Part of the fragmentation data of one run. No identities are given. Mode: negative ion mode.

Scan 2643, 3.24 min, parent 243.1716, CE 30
OTHER PEAKS (0-20%): 67.043, 126.055, 130.087, 198.112, 199.182, 243.172 | MAIN PEAKS (20-100%): 202.079, 203.087

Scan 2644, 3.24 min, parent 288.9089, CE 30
OTHER PEAKS (0-20%): 61.988, 68.066, 87.961, 98.992, 213.012, 232.925, 233.924, 234.923 | MAIN PEAKS (20-100%): 202.079, 203.086

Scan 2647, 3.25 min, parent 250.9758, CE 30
OTHER PEAKS (0-20%): 84.991, 201.070 | MAIN PEAKS (20-100%): 202.079, 203.086

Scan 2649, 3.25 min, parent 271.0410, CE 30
OTHER PEAKS (0-20%): 79.959, 201.071, 202.055 | MAIN PEAKS (20-100%): 202.079, 203.086

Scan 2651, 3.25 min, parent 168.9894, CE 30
OTHER PEAKS (0-20%): 41.999, 58.030, 70.030, 78.959, 82.030, 85.041, 96.960, 98.025, 108.046, 110.025, 123.057, 124.040, 125.036, 125.061, 125.072, 126.056, 141.067, 151.051, 151.999 | MAIN PEAKS (20-100%): 132.868, 134.865, 168.989

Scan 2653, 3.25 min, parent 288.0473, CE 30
OTHER PEAKS (0-20%): 201.072, 232.923, 233.924, 234.923, 272.695 | MAIN PEAKS (20-100%): 61.988, 202.079, 203.086

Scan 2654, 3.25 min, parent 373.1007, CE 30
OTHER PEAKS (0-20%): 61.888, 116.919, 201.070, 202.102 | MAIN PEAKS (20-100%): 202.079, 203.086

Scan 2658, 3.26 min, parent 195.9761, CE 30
MAIN PEAKS (20-100%): 70.946, 72.943, 75.928, 87.973, 89.970, 123.056, 125.017, 130.993, 137.987, 151.051

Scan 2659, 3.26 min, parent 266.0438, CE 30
OTHER PEAKS (0-20%): 72.923, 96.961, 202.055 | MAIN PEAKS (20-100%): 202.079, 203.086

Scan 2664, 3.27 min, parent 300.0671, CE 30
OTHER PEAKS (0-20%): 202.057, 202.102, 282.079 | MAIN PEAKS (20-100%): 202.079, 203.086

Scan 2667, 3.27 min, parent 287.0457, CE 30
OTHER PEAKS (0-20%): 61.988, 62.067, 78.959, 100.122, 201.071, 202.055, 233.925, 284.036 | MAIN PEAKS (20-100%): 115.010, 202.079, 203.086, 232.925

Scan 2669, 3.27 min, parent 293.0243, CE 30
OTHER PEAKS (0-20%): 66.015, 71.014, 75.000, 93.995, 115.010, 221.155, 236.107, 274.881 | MAIN PEAKS (20-100%): 202.079, 203.086

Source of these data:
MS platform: Thermo Orbitrap Exploris 120
Preparation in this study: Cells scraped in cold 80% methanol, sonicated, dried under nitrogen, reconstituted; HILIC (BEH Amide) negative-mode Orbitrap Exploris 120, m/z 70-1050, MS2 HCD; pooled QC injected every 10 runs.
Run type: pooled QC
Run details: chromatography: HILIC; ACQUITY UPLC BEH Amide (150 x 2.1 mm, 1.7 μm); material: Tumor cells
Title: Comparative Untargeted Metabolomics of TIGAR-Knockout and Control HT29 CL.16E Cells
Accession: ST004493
